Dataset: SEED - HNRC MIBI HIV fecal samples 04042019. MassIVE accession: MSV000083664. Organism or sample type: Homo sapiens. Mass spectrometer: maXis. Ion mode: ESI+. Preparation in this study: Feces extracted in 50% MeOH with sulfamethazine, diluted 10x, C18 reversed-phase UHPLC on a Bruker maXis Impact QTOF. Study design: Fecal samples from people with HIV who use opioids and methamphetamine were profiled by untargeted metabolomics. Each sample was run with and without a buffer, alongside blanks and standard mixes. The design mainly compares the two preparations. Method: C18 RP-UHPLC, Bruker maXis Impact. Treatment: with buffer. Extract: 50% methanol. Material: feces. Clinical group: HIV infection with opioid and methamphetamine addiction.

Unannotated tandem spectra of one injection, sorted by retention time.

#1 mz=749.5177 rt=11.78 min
133.0859:1 147.0819:1 177.1131:1 233.1909:2 259.2074:1 277.2155:2 317.2104:1 407.2026:1 451.2274:1 495.2579:1 537.3415:1 581.3638:2 582.3747:1 625.3943:3 626.3926:1 669.4221:3 670.4228:1 713.4459:2 714.4589:1 746.5564:1 747.0337:1 747.5490:1 749.5177:100

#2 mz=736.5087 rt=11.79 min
233.1918:1 277.2153:1 493.3123:1 537.3510:1 581.3689:2 625.3928:2 626.4017:2 669.4212:4 713.4365:3 733.5628:1 734.4746:1 736.5107:100

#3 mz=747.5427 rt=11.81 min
121.0659:23 133.0853:15 147.0808:25 165.0883:17 233.1917:79 277.2173:74 278.2261:17 363.1843:22 407.2093:15 451.2339:32 537.3378:46 581.3656:58 625.4022:53 626.3918:41 669.4177:100 670.4238:42 713.4407:64 714.4937:33 714.9994:27 744.4900:15 744.5580:36 745.5000:22 745.5558:22 745.6053:27

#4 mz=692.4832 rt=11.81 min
465.3745:10 466.3744:5 625.3910:6 692.4853:100

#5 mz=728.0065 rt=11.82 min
133.0857:1 149.0973:1 165.0946:1 233.1900:2 254.2086:1 277.2186:2 351.2131:2 407.2026:1 451.2292:2 460.3258:1 461.3405:1 474.3433:1 537.3410:1 538.3484:1 581.3679:5 582.3704:2 625.3926:5 626.3869:2 643.5388:1 644.5260:1 669.4207:3 670.4212:2 671.4227:1 685.4335:1 724.4958:1 724.7492:1 724.9916:2 725.4938:1 725.6003:1 728.0065:100

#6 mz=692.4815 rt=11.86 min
233.1918:2 465.3703:10 466.3774:4 537.3472:4 581.3687:4 582.3730:2 625.4014:7 626.3926:6 692.4838:100

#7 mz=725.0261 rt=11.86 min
121.0671:19 147.0813:19 233.1907:48 254.2135:13 259.2046:25 277.2181:79 407.2021:24 451.2367:21 460.3252:52 475.3425:19 493.3081:30 496.2580:14 537.3432:50 538.3453:16 581.3668:48 582.3733:33 625.3980:100 626.4008:51 669.4171:86 670.4168:37 671.4348:13 685.4317:27 686.4393:15 713.4464:50 722.4783:22 723.4896:15

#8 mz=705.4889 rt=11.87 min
165.0927:2 277.2196:2 281.0565:2 355.0735:2 537.3462:2 538.3577:2 581.3699:3 582.3632:1 625.4003:5 626.4149:3 702.7338:2 702.9770:3 705.4929:100

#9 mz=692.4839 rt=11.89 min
233.1936:3 277.2179:2 381.3560:2 407.2042:2 451.2162:1 465.3715:4 466.3708:2 537.3425:2 538.3371:2 581.3679:2 582.3795:2 625.3926:6 626.3912:2 670.4303:1 692.4839:100

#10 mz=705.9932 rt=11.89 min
133.0858:1 149.0973:1 233.1909:1 234.1938:1 277.2160:2 281.0506:1 355.0743:1 537.3448:3 538.3450:2 581.3628:3 582.3768:1 625.3954:4 626.3979:2 669.4175:2 702.9760:1 705.9921:100

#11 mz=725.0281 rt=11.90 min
121.0651:36 165.0906:19 233.1911:46 254.2195:20 259.2036:22 277.2181:52 301.2079:20 449.2895:30 451.2394:19 460.3243:69 474.3363:47 493.3174:42 495.2551:33 537.3354:69 538.3375:38 581.3612:43 625.3882:75 626.3834:23 669.4171:100 685.4359:69 686.4352:36 713.4311:45 714.4357:28 722.6100:19 723.4362:22

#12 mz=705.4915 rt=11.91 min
87.0447:1 165.0903:1 233.1895:2 234.1961:1 277.2149:2 299.0659:1 493.3145:1 537.3430:3 538.3375:1 581.3679:3 582.3690:2 625.3855:3 626.3980:2 669.4186:1 670.4188:1 703.2252:1 703.4911:1 703.6009:1 705.4907:100

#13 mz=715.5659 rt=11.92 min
335.2209:59 336.2241:13 713.4440:100 713.7303:3 713.9844:3 715.5637:91

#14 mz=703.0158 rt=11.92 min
233.1912:51 277.2148:45 355.0679:33 407.1982:18 451.2281:17 493.3124:22 537.3319:24 538.3427:35 581.3610:100 582.3707:47 625.3939:55 626.3970:30 669.4217:39

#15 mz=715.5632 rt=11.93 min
335.2202:56 336.2233:9 713.4429:100 713.7289:2 715.5629:67

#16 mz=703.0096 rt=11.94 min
173.1014:20 233.1927:55 234.1917:18 277.2141:38 321.2428:20 451.2340:18 460.3377:17 493.3163:28 537.3389:100 538.3385:22 581.3644:80 582.3766:30 625.3907:96 626.3984:25 627.4086:21 633.1539:17 669.4153:47 670.4239:21

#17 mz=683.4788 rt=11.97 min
327.2266:5 328.2318:2 403.2591:3 537.3430:3 538.3386:1 581.3710:2 625.3927:2 626.3859:1 683.4774:100

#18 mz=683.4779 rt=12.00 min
165.0902:1 233.1908:2 277.2217:2 327.2319:3 403.2568:6 449.2963:1 493.3177:1 537.3361:3 538.3353:1 581.3690:4 582.3647:1 625.3847:2 626.4051:1 627.3952:1 681.4289:1 683.4781:100
